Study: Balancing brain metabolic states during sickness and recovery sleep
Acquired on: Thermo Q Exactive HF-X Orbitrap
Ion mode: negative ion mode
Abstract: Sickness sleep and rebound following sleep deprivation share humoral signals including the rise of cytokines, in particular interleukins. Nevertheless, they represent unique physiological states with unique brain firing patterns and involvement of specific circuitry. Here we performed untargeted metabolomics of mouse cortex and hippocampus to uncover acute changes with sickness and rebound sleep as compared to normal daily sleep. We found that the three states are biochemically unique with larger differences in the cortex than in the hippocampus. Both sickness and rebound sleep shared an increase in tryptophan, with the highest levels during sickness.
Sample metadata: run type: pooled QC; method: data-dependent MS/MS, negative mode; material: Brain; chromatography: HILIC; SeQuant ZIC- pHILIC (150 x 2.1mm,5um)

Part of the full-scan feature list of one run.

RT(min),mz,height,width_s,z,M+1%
23.13,73.029,2.7e6,7,-,-
23.13,199.170,1.2e6,339,-,-
23.13,117.929,1.1e6,9,-,-
23.13,161.914,6.6e5,24,-,-
23.13,146.966,6.4e5,9,-,-
23.16,112.986,9.2e5,4,-,-
23.17,84.009,1.4e6,18,-,-
23.19,143.108,3.9e6,6,-,-
23.19,151.040,7.9e5,12,-,-
23.19,128.035,6.7e5,9,-,-
23.20,115.076,5.6e6,6,-,-
23.20,157.123,5.5e6,57,-,-
23.20,101.061,5.4e6,6,-,-
23.20,121.029,4.9e6,15,-,-
23.20,87.045,4.1e6,23,-,-
23.20,171.139,2.0e6,25,-,-
23.20,166.994,1.2e6,33,1,4
23.22,93.034,4.9e6,17,-,-
23.22,105.056,5.1e5,38,-,-
23.23,115.076,5.7e6,16,-,-
23.23,106.041,2.8e6,5,-,-
23.23,117.929,1.0e6,4,-,-
23.23,135.945,5.6e5,17,-,-
23.25,138.020,4.2e6,6,-,-
23.25,129.092,3.0e6,6,-,-
23.26,158.127,5.4e5,26,-,-
23.28,101.061,4.8e6,7,-,-
23.28,121.029,4.6e6,9,-,-
23.29,151.040,7.9e5,19,-,-
23.32,87.045,4.0e6,3,-,-
23.33,157.123,5.2e6,7,-,-
23.33,93.034,4.8e6,8,-,-
23.33,138.020,4.1e6,8,-,-
23.33,143.108,3.9e6,8,-,-
23.33,255.233,3.1e6,13,-,-
23.33,171.139,1.9e6,13,-,-
23.33,117.929,1.0e6,20,-,-
23.33,112.986,9.3e5,8,-,-
23.33,161.914,6.0e5,13,-,-
23.33,101.024,5.4e5,30,-,-
23.39,115.040,1.0e6,31,-,-
23.41,84.009,1.4e6,12,-,-
23.41,106.041,7.2e5,4,-,-
23.42,93.034,4.5e6,4,-,-
23.44,101.061,5.0e6,5,-,-
23.44,138.020,4.1e6,4,-,-
23.44,143.108,3.8e6,4,-,-
23.44,73.029,2.5e6,5,-,-
23.44,112.986,9.3e5,10,-,-
23.44,85.029,8.5e5,9,-,-
23.45,115.076,5.5e6,3,-,-
23.47,115.076,5.3e6,4,-,-
23.47,101.061,5.2e6,10,-,-
23.50,169.098,6.2e5,62,-,-
23.51,115.076,5.6e6,9,-,-
23.51,135.945,5.0e5,12,-,-
23.55,115.076,5.3e6,5,-,-
23.55,143.108,3.7e6,11,-,-
23.57,166.054,4.7e6,138,-,-
23.57,121.029,4.6e6,7,-,-
23.57,87.045,4.1e6,7,-,-
23.57,129.092,2.8e6,11,-,-
23.57,84.009,1.3e6,20,-,-
23.64,121.029,4.4e6,6,-,-
23.64,106.041,2.5e6,5,-,-
23.65,87.045,4.0e6,5,-,-
23.65,89.024,1.8e6,79,-,-
23.65,135.945,5.2e5,3,-,-
23.70,93.035,4.3e6,4,-,-
23.73,255.233,3.2e6,84,-,-
23.73,166.993,9.8e5,5,-,-
23.73,85.029,9.0e5,17,-,-
23.73,128.035,7.2e5,53,-,-
23.74,161.913,5.8e5,26,-,-
23.76,73.029,2.6e6,18,-,-
23.76,158.127,5.3e5,31,-,-
23.77,93.034,4.5e6,10,-,-
23.77,93.001,9.4e5,33,-,-
23.77,135.945,5.6e5,13,-,-
23.79,138.020,4.1e6,31,-,-
23.79,106.041,2.7e6,5,1,4
23.79,96.970,9.9e5,24,-,-
23.80,157.123,5.3e6,53,-,-
23.80,101.061,5.2e6,4,-,-
23.80,73.029,2.7e6,6,-,-
23.80,166.994,1.0e6,12,-,-
23.82,283.264,2.1e6,76,-,-
23.82,171.139,1.9e6,69,-,-
23.83,151.040,7.7e5,34,-,-
23.84,115.076,5.3e6,5,-,-
23.84,105.056,5.4e5,17,-,-
23.89,93.034,4.2e6,4,-,-
23.89,129.092,3.0e6,31,-,-
23.89,152.035,5.2e5,18,-,-
23.92,101.061,5.3e6,8,-,-
23.92,143.108,4.0e6,31,-,-
23.92,117.929,1.0e6,35,-,-
23.92,85.029,8.6e5,7,-,-
23.93,115.076,5.7e6,11,-,-
23.93,93.034,4.4e6,6,-,-
23.93,84.009,1.3e6,9,-,-
23.95,135.945,5.7e5,9,-,-
23.96,106.041,2.1e6,5,1,5
23.96,83.025,5.0e5,5,-,-
23.96,109.041,4.6e5,5,-,-
23.98,112.985,9.5e5,27,-,-
23.99,84.009,1.4e6,8,-,-
23.99,85.029,8.4e5,7,-,-
24.01,115.076,5.5e6,6,-,-
24.01,158.127,4.9e5,22,-,-
24.02,166.994,1.0e6,4,-,-
24.05,87.045,4.2e6,8,-,-
24.06,85.029,8.3e5,5,-,-
24.08,115.076,5.5e6,3,-,-
24.08,93.034,4.4e6,14,-,-
24.11,121.029,4.7e6,10,-,-
24.11,106.041,1.7e6,5,-,-
24.12,87.045,4.1e6,4,-,-
24.14,115.076,5.7e6,12,-,-
24.14,73.029,2.6e6,17,-,-
24.14,178.903,8.9e5,176,-,-
24.15,166.054,5.3e6,35,-,-
24.17,84.009,1.3e6,10,-,-
24.17,166.994,1.1e6,8,-,-
24.17,96.970,9.3e5,10,-,-
24.19,121.029,4.9e6,5,-,-
24.24,89.024,1.7e6,6,-,-
24.25,105.056,5.8e5,18,-,-
24.27,106.041,1.8e6,8,-,-
24.34,115.076,5.6e6,4,-,-
24.36,157.123,5.2e6,11,-,-
24.36,121.029,4.9e6,14,-,-
24.36,93.034,4.5e6,19,-,-
24.36,87.045,4.4e6,20,-,-
24.37,101.061,5.5e6,17,-,-
24.37,96.970,9.5e5,12,-,-
24.37,85.029,9.1e5,27,-,-
24.37,135.945,5.6e5,11,-,-
24.38,93.001,9.5e5,32,-,-
24.38,169.098,6.4e5,18,-,-
24.38,161.914,5.0e5,69,-,-
24.40,117.929,1.1e6,29,-,-
24.40,115.040,1.0e6,17,-,-
24.40,112.986,9.3e5,11,-,-
24.41,105.056,5.1e5,6,-,-
24.43,166.054,6.0e6,19,-,-
24.43,115.076,5.6e6,3,-,-
24.43,138.020,4.2e6,9,-,-
24.43,129.092,3.0e6,6,-,-
24.43,73.029,2.7e6,10,-,-
24.46,101.061,5.1e6,9,-,-
24.46,112.986,8.7e5,3,-,-
24.50,91.022,5.9e6,3,-,-
24.50,121.029,4.6e6,5,-,-
24.50,112.986,8.7e5,7,-,-
24.50,105.056,5.4e5,4,-,-
24.53,115.076,5.3e6,5,-,-
24.53,106.041,1.6e6,3,1,7
24.55,91.022,5.9e6,9,-,-
24.55,166.054,5.6e6,4,-,-
24.55,157.123,4.9e6,6,-,-
24.55,135.945,5.5e5,6,-,-
24.56,151.040,8.3e5,24,-,-
24.56,128.035,5.9e5,4,-,-
24.59,105.056,5.4e5,9,-,-
24.60,89.024,1.8e6,19,-,-
24.62,143.108,3.8e6,12,-,-
24.63,166.994,1.3e6,42,-,-
24.63,135.945,6.0e5,9,-,-
24.68,115.076,5.8e6,10,-,-
24.68,101.061,5.5e6,9,-,-
24.68,157.123,5.1e6,12,-,-
24.68,121.029,4.8e6,15,-,-
24.68,93.035,4.5e6,18,-,-
24.68,87.045,4.1e6,19,-,-
24.68,138.020,4.0e6,10,-,-
24.68,129.092,3.0e6,18,-,-
24.68,73.029,2.6e6,10,-,-
24.68,106.041,2.0e6,6,1,6
24.68,112.986,9.7e5,10,-,-
24.69,84.009,1.4e6,32,-,-
24.69,96.970,9.9e5,60,-,-
24.72,93.035,4.0e6,5,-,-
24.74,115.076,5.8e6,8,-,-
24.74,138.020,4.2e6,5,-,-
24.74,143.108,3.7e6,5,-,-
24.74,178.903,9.2e5,74,-,-
24.74,151.040,8.4e5,6,-,-
24.74,128.035,6.3e5,48,-,-
24.76,112.986,9.1e5,7,-,-
24.76,135.945,5.8e5,4,-,-
24.81,157.123,4.9e6,6,-,-
24.81,106.041,2.3e6,3,-,-
24.81,89.024,1.8e6,57,-,-
24.82,121.029,4.7e6,8,-,-
24.87,93.001,8.5e5,11,-,-
24.88,87.045,4.3e6,4,-,-
24.88,143.108,3.8e6,14,-,-
24.88,129.092,2.9e6,12,-,-
24.88,84.009,1.4e6,11,-,-
24.88,106.041,1.1e6,3,-,-
24.88,85.029,8.9e5,17,-,-
24.89,117.929,1.1e6,47,-,-
24.91,87.045,4.0e6,4,-,-
24.91,166.994,1.0e6,6,-,-
24.91,151.040,7.6e5,40,-,-
24.92,93.034,4.3e6,6,-,-
24.94,101.061,5.3e6,9,-,-
24.95,106.041,2.5e6,4,-,-
24.95,83.025,4.8e5,4,-,-
24.98,121.029,4.7e6,5,-,-
25.00,255.233,3.0e6,12,-,-
25.01,101.061,5.1e6,4,-,-
25.01,93.034,4.2e6,4,-,-
25.01,112.985,9.0e5,11,-,-
25.03,138.020,4.0e6,11,-,-
25.04,73.029,2.5e6,7,-,-
25.06,115.076,5.7e6,3,-,-
25.06,121.029,4.6e6,5,-,-
25.06,93.034,4.3e6,6,-,-
25.06,166.994,1.1e6,8,-,-
25.07,129.092,2.8e6,5,-,-
25.07,106.041,1.5e6,3,-,-
25.07,112.985,9.3e5,7,-,-
25.09,91.022,5.6e6,3,-,-
25.16,101.061,5.1e6,8,-,-
25.16,87.045,4.0e6,10,-,-
25.16,106.041,1.2e6,4,-,-
25.17,91.022,5.8e6,31,-,-
25.17,84.009,1.3e6,12,-,-
25.17,166.994,1.0e6,6,-,-
25.19,93.034,4.4e6,8,-,-
25.20,112.985,9.3e5,22,-,-
25.22,138.020,4.0e6,30,-,-
25.23,255.233,3.3e6,42,-,-
25.26,101.061,5.0e6,6,-,-
25.26,87.045,3.9e6,7,-,-
25.26,143.108,3.7e6,20,-,-
25.27,115.076,5.6e6,7,-,-
25.27,93.034,4.3e6,6,-,-
25.27,85.029,8.7e5,11,-,-
25.27,105.056,6.1e5,39,-,-
25.31,121.029,4.7e6,6,-,-
25.31,87.045,4.1e6,7,-,-
25.31,93.034,4.1e6,4,-,-
25.35,106.041,1.9e6,5,1,3
25.36,101.061,5.1e6,6,-,-
25.36,135.945,6.6e5,36,-,-
25.36,107.036,5.2e5,4,-,-
25.38,121.029,4.8e6,4,1,8
25.39,87.045,3.8e6,3,-,-
25.42,73.029,2.5e6,19,-,-
25.44,101.061,5.2e6,3,-,-
25.45,93.034,4.2e6,11,-,-
25.45,87.045,4.1e6,11,-,-
25.45,143.108,3.6e6,10,-,-
25.45,166.994,9.7e5,16,-,-
25.55,106.041,1.3e6,5,-,-
25.57,96.970,8.8e5,5,-,-
25.57,128.035,6.0e5,19,-,-
25.58,101.061,5.0e6,3,-,-
25.58,135.945,5.7e5,15,-,-
25.61,115.076,5.1e6,4,-,-
25.61,121.029,4.3e6,5,-,-
25.61,87.045,3.8e6,6,-,-
25.61,93.035,3.8e6,3,-,-
25.63,105.056,5.9e5,5,-,-
25.64,129.092,2.9e6,7,-,-
25.64,73.029,2.6e6,11,-,-
25.64,112.986,8.9e5,18,-,-
25.64,152.035,4.9e5,12,-,-
25.66,91.022,5.9e6,8,-,-
25.66,115.076,5.9e6,6,-,-
25.66,101.061,5.3e6,6,-,-
25.66,121.029,5.0e6,6,-,-
25.66,93.034,4.5e6,10,-,-
25.66,138.020,4.3e6,13,-,-
25.66,87.045,4.1e6,10,-,-
25.66,143.108,3.8e6,13,-,-
25.66,117.929,9.8e5,11,-,-
25.66,93.001,8.5e5,47,-,-
25.67,85.029,9.3e5,25,-,-
25.71,151.040,7.6e5,18,-,-
25.74,129.092,2.9e6,14,-,-
25.76,83.025,6.1e5,3,-,-
25.77,89.024,1.6e6,4,-,-
25.79,84.009,1.4e6,21,-,-
25.80,91.022,5.7e6,8,-,-
25.80,101.061,5.0e6,6,-,-
25.80,166.994,1.0e6,14,-,-
25.82,138.020,3.9e6,10,-,-
25.82,106.041,2.6e6,4,-,-
25.82,109.041,5.3e5,6,-,-
25.83,143.108,3.5e6,6,-,-
25.85,93.035,4.0e6,6,-,-
25.86,255.233,3.0e6,8,-,-
25.88,93.034,4.1e6,11,-,-
25.91,87.045,3.9e6,9,-,-
25.91,143.108,3.6e6,4,-,-
25.91,166.994,1.1e6,5,-,-
